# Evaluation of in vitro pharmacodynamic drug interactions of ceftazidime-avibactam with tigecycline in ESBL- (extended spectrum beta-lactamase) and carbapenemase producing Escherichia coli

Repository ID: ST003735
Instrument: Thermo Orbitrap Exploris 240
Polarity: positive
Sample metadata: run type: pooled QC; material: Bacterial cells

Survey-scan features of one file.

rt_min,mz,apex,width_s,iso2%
8.34,373.095,6.6e5,5,-
8.34,732.731,6.1e5,5,-
8.34,662.747,5.8e5,5,-
8.35,400.827,2.6e6,6,-
8.35,206.894,2.5e6,8,-
8.35,402.824,2.4e6,6,-
8.35,208.891,1.9e6,7,-
8.35,392.795,1.8e6,6,-
8.35,468.814,1.6e6,5,-
8.35,460.783,1.2e6,6,-
8.35,528.770,1.1e6,6,-
8.35,334.837,9.2e5,7,-
8.35,518.741,9.1e5,6,-
8.35,458.785,9.1e5,6,-
8.35,332.840,8.8e5,6,-
8.35,526.773,8.7e5,6,-
8.35,404.821,8.3e5,6,-
8.35,423.269,8.1e5,5,-
8.35,445.250,8.0e5,5,-
8.35,479.235,6.7e5,5,-
8.35,586.728,6.7e5,6,-
8.35,462.780,6.6e5,6,-
8.35,457.253,6.3e5,6,-
8.35,576.699,6.2e5,5,-
8.35,722.703,5.7e5,5,-
8.35,274.881,5.6e5,7,-
8.37,82.945,6.8e6,10,-
8.37,305.108,3.5e6,8,-
8.37,390.798,1.3e6,6,-
8.37,385.049,1.1e6,7,40
8.37,324.808,1.1e6,7,-
8.37,450.754,8.7e5,6,-
8.37,394.792,8.4e5,6,-
8.37,322.811,7.5e5,7,-
8.37,254.823,7.0e5,6,-
8.37,452.751,6.7e5,6,-
8.37,384.764,5.7e5,6,-
8.39,314.779,1.2e6,6,-
8.39,432.693,1.1e6,6,-
8.39,430.696,9.9e5,6,-
8.39,440.725,9.2e5,6,-
8.39,196.865,9.2e5,6,-
8.39,363.067,9.2e5,7,-
8.39,198.862,8.9e5,6,-
8.39,256.821,8.8e5,6,-
8.39,382.766,8.7e5,6,-
8.39,312.782,7.7e5,6,-
8.39,316.776,7.5e5,6,-
8.39,508.712,6.6e5,6,-
8.39,442.722,6.4e5,6,-
8.42,86.096,4.4e6,10,-
8.42,70.065,4.1e6,7,-
8.42,230.150,3.3e6,12,-
8.45,242.150,8.2e5,11,-
8.46,435.271,8.6e5,9,-
8.48,70.065,5.4e6,4,-
8.48,263.098,2.2e6,7,-
8.48,313.124,1.4e6,6,-
8.48,142.938,7.9e5,19,-
8.48,116.072,7.4e5,6,-
8.49,118.086,7.2e6,18,-
8.49,86.096,6.2e6,5,-
8.49,164.920,1.7e6,15,-
8.49,291.092,8.2e5,6,-
8.49,401.177,7.8e5,6,-
8.49,261.046,7.7e5,6,-
8.49,331.085,6.9e5,7,-
8.51,379.195,2.1e6,6,-
8.51,320.119,8.0e5,11,-
8.51,219.071,7.8e5,6,-
8.52,357.213,7.3e6,6,2
8.52,150.058,3.9e6,12,-
8.54,194.102,6.3e5,8,-
8.55,276.155,2.9e6,7,-
8.55,298.137,2.5e6,9,-
8.55,201.123,1.2e6,8,-
8.55,403.175,9.7e5,8,-
8.55,173.128,8.7e5,8,-
8.57,351.166,8.5e5,6,-
8.57,364.198,6.0e5,8,-
8.60,289.090,1.0e6,11,-
8.60,221.003,8.5e5,7,-
8.62,458.333,9.7e5,10,-
8.62,241.116,6.8e5,6,-
8.62,317.181,6.5e5,7,-
8.62,436.180,5.9e5,10,-
8.62,325.148,5.9e5,6,-
8.63,295.128,6.6e6,5,-
8.63,317.110,1.1e6,6,-
8.63,703.337,5.8e5,10,-
8.65,70.065,7.2e6,25,-
8.66,187.112,5.6e5,6,-
8.68,150.058,4.5e6,8,-
8.68,100.076,8.0e5,38,-
8.68,610.318,6.6e5,12,-
8.68,233.149,6.3e5,107,-
8.69,459.255,1.3e6,6,8
8.71,291.142,6.4e6,15,-
8.71,72.081,6.0e6,13,-
8.71,401.287,4.9e6,9,3
8.71,275.207,1.9e6,38,-
8.71,110.070,6.6e5,11,-
8.71,559.295,6.5e5,7,-
8.72,237.090,4.7e6,10,6
8.72,460.312,1.2e6,10,-
8.72,445.229,8.7e5,13,-
8.72,223.155,7.4e5,10,-
8.72,296.135,6.1e5,5,-
8.74,447.244,6.9e5,6,-
8.77,72.081,6.5e6,13,-
8.77,150.058,5.3e6,14,-
8.77,270.158,2.5e6,11,-
8.77,364.161,2.2e6,10,-
8.77,269.168,1.3e6,12,-
8.78,132.076,3.4e6,3,-
8.78,276.137,1.1e6,11,-
8.80,118.086,7.3e6,12,-
8.80,346.197,8.7e5,8,-
8.80,257.149,7.6e5,32,-
8.82,332.181,2.5e6,6,-
8.82,366.163,2.3e6,5,-
8.82,120.081,1.7e6,35,-
8.82,201.123,1.4e6,11,-
8.82,354.163,1.0e6,5,-
8.82,268.126,9.4e5,7,-
8.82,86.060,9.2e5,8,-
8.82,282.142,7.7e5,7,-
8.82,424.207,6.6e5,7,-
8.83,260.160,3.4e6,6,-
8.83,431.249,9.2e5,7,-
8.83,216.134,9.2e5,8,-
8.83,145.097,7.7e5,8,-
8.83,246.144,7.4e5,18,-
8.85,269.110,1.8e6,7,-
8.86,393.180,3.6e6,7,5
8.86,415.162,1.4e6,10,-
8.86,197.089,1.3e6,7,-
8.86,285.167,1.3e6,7,-
8.86,289.187,9.6e5,11,-
8.88,414.198,4.0e6,6,-
8.88,159.113,1.7e6,7,-
8.88,332.331,1.4e6,81,-
8.88,291.097,7.9e5,8,-
8.88,245.137,6.6e5,6,-
8.89,227.100,3.6e6,6,-
8.89,339.166,1.5e6,9,-
8.89,370.208,1.3e6,9,-
8.89,317.181,9.8e5,9,-
8.89,281.113,9.3e5,10,-
8.89,272.160,8.9e5,9,-
8.89,410.192,8.5e5,14,-
8.89,541.345,8.0e5,9,-
8.89,426.246,7.6e5,15,-
8.89,558.287,6.3e5,8,-
8.91,86.096,7.4e6,17,-
8.91,253.118,4.9e6,7,-
8.91,182.081,1.2e6,34,-
8.92,521.281,2.2e6,6,-
8.92,511.237,1.3e6,13,-
8.92,261.135,9.3e5,13,-
8.92,592.318,6.2e5,5,-
8.94,251.141,4.0e6,11,-
8.94,299.100,9.2e5,7,-
8.94,263.139,8.0e5,202,-
8.94,250.144,7.4e5,16,-
8.95,559.380,2.5e6,11,-
8.95,176.092,1.4e6,12,-
8.95,94.062,8.9e5,8,-
8.97,226.155,7.0e5,49,-
8.97,341.122,6.9e5,7,-
8.99,302.182,6.5e5,11,-
8.99,84.079,6.0e5,9,-
9.00,122.076,4.1e6,11,-
9.00,488.286,2.5e6,15,-
9.00,228.416,1.4e6,10,-
9.00,348.176,1.4e6,12,-
9.00,87.044,1.3e6,12,-
9.00,519.229,1.2e6,5,-
9.00,717.522,7.4e5,6,-
9.00,370.158,6.1e5,10,-
9.00,144.063,5.9e5,15,-
9.02,74.060,6.0e6,5,-
9.02,334.139,1.7e6,7,-
9.02,443.224,1.6e6,9,-
9.02,393.249,1.3e6,12,-
9.02,505.232,1.1e6,13,-
9.02,465.206,8.6e5,13,-
9.02,305.108,7.9e5,7,-
9.03,521.281,4.8e6,5,-
9.03,489.255,4.2e6,12,-
9.03,373.280,1.8e6,16,-
9.03,424.207,1.6e6,6,-
9.03,228.419,1.3e6,11,-
9.03,148.060,1.2e6,6,-
9.03,543.262,1.2e6,4,-
9.03,673.423,6.5e5,8,-
9.03,539.281,6.4e5,13,-
9.05,442.229,8.0e5,9,-
9.05,86.095,6.3e5,7,-
9.05,296.066,6.2e5,10,-
9.05,131.118,5.9e5,108,-
9.06,362.192,6.6e6,18,-
9.06,123.078,6.3e6,12,-
9.06,337.148,2.2e6,15,-
9.06,575.302,1.5e6,7,-
9.06,386.192,1.0e6,11,-
9.08,122.085,5.0e6,18,-
9.08,122.086,2.6e6,10,-
9.08,308.124,2.0e6,8,-
9.08,244.129,1.8e6,10,-
9.08,336.191,1.8e6,13,-
9.08,122.092,8.9e5,9,-
9.08,104.073,8.2e5,9,-
9.08,367.158,7.2e5,15,-
9.08,125.089,6.0e5,14,-
9.09,122.100,1.4e6,6,-
9.09,124.079,1.2e6,9,-
9.09,531.277,9.0e5,8,-
9.09,193.131,6.5e5,9,-
9.09,122.097,6.2e5,9,-
9.11,473.235,1.7e6,7,-
9.11,384.174,1.4e6,20,-
9.11,421.255,1.3e6,8,-
9.11,556.272,1.1e6,5,-
9.11,596.303,9.0e5,10,-
9.11,148.077,8.2e5,14,-
9.11,712.361,6.6e5,7,-
9.11,84.044,6.3e5,17,-
9.12,70.065,5.4e6,9,-
9.12,72.081,3.7e6,10,-
9.12,218.115,5.8e5,7,-
9.14,301.150,2.7e6,8,-
9.14,368.229,2.2e6,12,-
9.14,283.140,1.7e6,8,-
9.14,414.198,1.7e6,8,-
9.14,359.192,1.5e6,10,-
9.14,176.103,1.4e6,13,-
9.14,304.300,1.1e6,39,-
9.14,409.171,6.4e5,5,-
9.14,184.071,6.4e5,7,-
9.14,381.174,6.1e5,13,-
9.16,424.207,2.2e6,7,-
9.16,217.129,1.8e6,11,-
9.16,738.377,5.8e5,10,-
9.17,306.166,8.6e5,7,-
9.19,134.081,1.9e6,9,-
9.19,543.264,8.1e5,5,-
9.20,521.281,4.1e6,5,-
9.20,283.126,3.8e6,5,-
9.20,332.181,2.2e6,7,-
9.20,86.060,1.1e6,19,-
9.20,148.060,9.0e5,6,-
9.20,262.141,8.4e5,6,-
9.20,622.328,7.3e5,5,-
9.20,189.087,5.9e5,13,-
9.20,98.060,5.8e5,15,-
9.22,287.103,9.0e5,16,-
9.22,237.090,8.6e5,6,-
9.22,582.280,6.3e5,4,-
9.22,428.214,5.7e5,13,-
9.23,475.239,3.5e6,11,-
9.23,322.143,2.7e6,9,-
9.25,283.129,4.7e6,5,-
9.25,357.177,4.5e6,7,-
9.25,474.255,6.3e5,6,-
9.25,581.256,5.6e5,10,-
9.26,74.060,5.0e6,8,-
9.26,589.366,2.6e6,9,8
9.26,334.140,2.1e6,7,-
9.26,318.166,1.8e6,14,-
9.26,349.150,1.0e6,7,-
9.26,455.225,8.6e5,7,-
9.26,271.151,8.0e5,7,-
9.28,239.102,2.5e6,6,-
9.28,345.188,1.2e6,6,-
9.28,146.081,9.0e5,21,-
9.30,502.334,4.8e6,10,-
9.30,403.176,2.7e6,6,8
9.30,487.251,9.8e5,13,-
9.31,398.240,8.4e5,18,-
9.31,463.185,6.3e5,11,-
9.31,287.117,5.6e5,12,-
9.33,72.081,4.5e6,21,-
9.33,386.192,1.5e6,8,34
9.34,383.203,1.0e6,10,-
9.36,74.060,3.3e6,9,-
9.36,388.151,2.2e6,11,-
9.36,444.318,1.6e6,9,-
9.37,182.092,4.6e6,14,-
9.37,199.108,2.0e6,9,-
9.37,724.372,9.3e5,8,-
9.37,581.295,7.0e5,7,-
9.37,685.351,6.2e5,12,-
9.39,249.098,1.5e6,8,-
9.39,482.235,6.2e5,8,-
9.41,75.026,6.4e5,15,-
9.42,386.203,1.4e6,12,-
9.42,289.090,9.5e5,10,-
9.44,118.086,6.1e6,10,-
9.44,456.318,9.5e5,13,-
9.44,149.027,8.9e5,13,-
9.44,303.145,8.9e5,12,-
9.44,287.148,8.6e5,8,-
9.44,74.024,7.0e5,12,-
9.45,393.249,3.0e6,11,-
9.45,265.129,2.1e6,10,-
9.45,467.261,1.0e6,10,-
9.45,487.203,7.9e5,6,-
9.45,188.035,7.9e5,8,-
9.47,325.150,7.9e5,16,-
9.48,70.065,7.0e6,33,-
9.48,475.239,2.1e6,12,-
9.48,304.150,1.5e6,8,-
9.48,487.239,8.5e5,12,-
9.48,476.282,7.4e5,7,-
9.48,811.393,6.1e5,9,-
9.50,279.145,4.7e6,10,-
9.50,345.177,2.8e6,7,-
9.50,198.124,6.6e5,13,-
9.50,585.287,5.7e5,10,-
9.51,440.225,2.0e6,6,21
9.51,183.113,1.3e6,6,-
9.53,222.076,8.6e5,6,-
9.53,269.111,6.3e5,6,-
9.53,375.169,6.2e5,8,-
9.54,261.090,5.2e6,6,5
9.54,431.213,1.7e6,15,-
9.54,368.193,9.0e5,8,-
9.54,365.105,5.9e5,6,-
9.54,274.176,5.7e5,6,-
9.56,449.214,2.9e6,7,-
9.56,558.287,2.4e6,10,-
9.56,373.255,2.1e6,12,-
9.56,554.302,1.1e6,23,-
9.56,642.308,1.1e6,8,-
9.56,506.297,1.1e6,20,-
9.56,495.256,8.2e5,16,-
9.56,315.177,7.6e5,8,-
9.56,232.173,7.3e5,148,-
9.58,244.129,4.0e6,11,-
9.58,465.201,3.1e6,11,7
9.58,189.123,2.1e6,31,-
9.58,301.082,1.1e6,12,-
9.58,133.032,1.1e6,108,-
9.59,118.086,6.5e6,11,-
9.61,180.086,1.9e6,7,-
9.61,302.182,1.7e6,10,-
9.61,362.192,1.5e6,10,-
9.61,303.130,7.7e5,9,-
9.61,459.245,7.6e5,11,-
9.61,652.292,7.0e5,8,-
9.61,559.291,6.8e5,10,-
9.62,736.361,2.8e6,14,-
9.62,390.187,7.7e5,10,-
9.62,721.314,6.6e5,9,-
9.62,253.093,6.0e5,8,-
9.62,387.187,5.8e5,6,-
9.64,104.053,5.7e5,73,-
9.65,265.085,1.2e6,7,-
9.65,543.277,8.2e5,12,-
9.68,239.102,2.7e6,6,-
9.68,656.324,9.7e5,8,-
9.68,488.234,9.6e5,8,-
9.68,76.039,7.8e5,5,-
9.68,148.060,6.0e5,11,-
9.70,318.166,2.9e6,18,-
9.70,355.197,2.4e6,10,-
9.70,244.165,1.8e6,14,-
9.70,416.214,1.2e6,9,-
9.70,501.314,8.2e5,9,-
9.71,227.139,8.2e5,18,-
9.71,289.150,8.1e5,11,-
9.73,241.118,1.1e6,7,-
9.73,575.303,7.5e5,5,-
9.74,259.142,9.9e5,7,-
9.76,203.114,1.8e6,6,-
9.76,340.187,1.5e6,10,-
9.76,206.102,1.3e6,7,-
9.76,560.303,6.7e5,5,-
9.77,553.801,2.5e6,9,-
9.77,328.198,2.1e6,7,-
9.77,331.172,1.8e6,7,-
9.77,342.166,8.8e5,9,-
9.77,430.193,7.6e5,7,-
9.77,122.084,5.8e5,5,-
9.79,511.250,4.5e6,28,-
9.79,287.171,4.2e6,10,-
9.79,288.203,3.7e6,7,-
9.79,357.188,2.3e6,7,-
9.79,626.313,1.4e6,11,-
9.79,427.182,1.2e6,7,-
9.79,598.319,1.0e6,9,-
9.79,311.135,8.8e5,7,-
9.79,630.308,7.3e5,6,-
9.79,192.087,7.1e5,8,-
9.79,485.235,5.8e5,5,-
9.79,404.193,5.8e5,8,-
9.81,304.150,1.4e6,7,-
9.81,536.318,1.3e6,9,-
9.81,274.140,8.9e5,10,-
